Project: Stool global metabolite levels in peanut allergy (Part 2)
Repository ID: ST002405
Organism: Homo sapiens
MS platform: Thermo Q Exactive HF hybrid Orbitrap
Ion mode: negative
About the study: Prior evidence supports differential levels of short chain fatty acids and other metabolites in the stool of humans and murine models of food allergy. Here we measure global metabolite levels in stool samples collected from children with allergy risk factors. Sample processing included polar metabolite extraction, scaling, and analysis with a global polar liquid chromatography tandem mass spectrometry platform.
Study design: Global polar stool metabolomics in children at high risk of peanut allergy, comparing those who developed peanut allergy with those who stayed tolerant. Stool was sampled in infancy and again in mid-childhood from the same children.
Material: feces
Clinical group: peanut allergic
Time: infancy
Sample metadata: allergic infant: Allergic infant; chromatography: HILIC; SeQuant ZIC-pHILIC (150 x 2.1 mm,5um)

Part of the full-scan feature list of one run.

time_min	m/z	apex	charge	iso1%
5.29	168.9989	3.1e5	-	-
5.29	143.1071	1.8e5	-	-
5.29	141.0550	4.8e4	-	-
5.29	290.1247	4.7e4	-	-
5.31	374.1091	3.5e5	-	-
5.31	244.1126	2.2e5	2	39
5.31	262.5713	1.5e5	-	-
5.31	392.1199	1.4e5	-	-
5.31	169.0613	1.2e5	-	-
5.31	220.0835	1.1e5	-	-
5.31	251.0123	1.1e5	2	23
5.31	96.9687	8.3e4	-	-
5.31	193.0536	5.2e4	-	-
5.34	133.0499	1.6e5	-	-
5.34	137.0349	1.5e5	-	-
5.34	128.0345	1.4e5	-	-
5.34	248.0455	9.6e4	-	-
5.34	261.5775	9.0e4	-	-
5.34	243.0449	8.3e4	-	-
5.34	129.0550	7.2e4	-	-
5.34	139.0029	7.1e4	-	-
5.34	271.1298	6.5e4	-	-
5.34	263.0673	6.0e4	-	-
5.34	151.5567	4.8e4	-	-
5.36	235.0820	1.1e5	-	-
5.36	123.0271	8.6e4	-	-
5.36	114.9353	7.2e4	-	-
5.36	220.0648	6.4e4	-	-
5.36	400.1356	5.7e4	-	-
5.36	123.9011	5.4e4	-	-
5.36	199.1699	4.9e4	-	-
5.39	184.0611	2.3e5	-	-
5.39	138.0554	1.8e5	-	-
5.39	424.2786	1.4e5	-	-
5.39	364.1600	1.1e5	2	50
5.39	101.0235	6.2e4	-	-
5.39	303.0182	5.7e4	-	-
5.39	174.0765	4.9e4	-	-
5.41	133.9910	2.7e5	-	-
5.41	143.0343	1.8e5	-	-
5.41	368.1210	1.5e5	-	-
5.41	363.1774	1.0e5	-	-
5.41	241.9763	6.1e4	-	-
5.41	148.1010	5.5e4	-	-
5.41	178.0727	4.7e4	-	-
5.43	134.0466	6.3e4	-	-
5.43	290.0630	6.3e4	-	-
5.43	153.0409	6.0e4	-	-
5.43	166.9569	5.4e4	-	-
5.43	274.1197	4.9e4	-	-
5.43	178.0339	4.8e4	-	-
5.47	146.6430	1.0e5	-	-
5.47	343.1255	8.1e4	-	-
5.47	193.0613	6.9e4	-	-
5.47	337.0961	6.8e4	-	-
5.47	137.0579	5.9e4	-	-
5.47	119.0342	5.8e4	-	-
5.47	393.1271	5.7e4	-	-
5.47	266.0630	5.2e4	-	-
5.49	171.0657	3.3e5	-	-
5.49	302.1291	2.9e5	-	-
5.49	401.1449	2.0e5	-	-
5.49	204.0146	1.6e5	-	-
5.49	144.0660	1.4e5	-	-
5.49	348.1346	1.3e5	-	-
5.49	232.1188	1.1e5	-	-
5.49	115.0756	1.0e5	-	-
5.49	139.0505	1.0e5	-	-
5.49	533.2104	7.4e4	-	-
5.49	169.0476	7.0e4	-	-
5.49	375.1410	5.9e4	-	-
5.49	291.1523	5.4e4	-	-
5.49	90.0267	5.3e4	-	-
5.49	114.0551	5.1e4	-	-
5.49	310.1226	4.8e4	-	-
5.52	227.0670	3.7e5	-	-
5.52	258.0478	2.6e5	-	-
5.52	193.9780	1.7e5	2	14
5.52	221.1027	1.6e5	-	-
5.52	335.6491	9.8e4	2	49
5.52	298.1331	7.9e4	-	-
5.52	231.0486	6.9e4	-	-
5.52	171.1386	6.4e4	-	-
5.52	103.9979	5.3e4	-	-
5.52	334.1142	5.2e4	-	-
5.52	195.1009	5.0e4	-	-
5.52	329.1829	5.0e4	-	-
5.52	217.1077	5.0e4	-	-
5.52	323.1243	4.8e4	-	-
5.54	130.0866	1.1e5	-	-
5.54	427.1944	9.6e4	-	-
5.54	251.1124	5.3e4	-	-
5.54	278.0892	5.2e4	-	-
5.54	274.0934	5.1e4	-	-
5.54	190.0504	5.0e4	-	-
5.54	139.0031	5.0e4	-	-
5.56	92.0206	8.1e4	-	-
5.56	167.0454	7.2e4	-	-
5.56	508.2773	7.0e4	-	-
5.56	195.0031	6.1e4	-	-
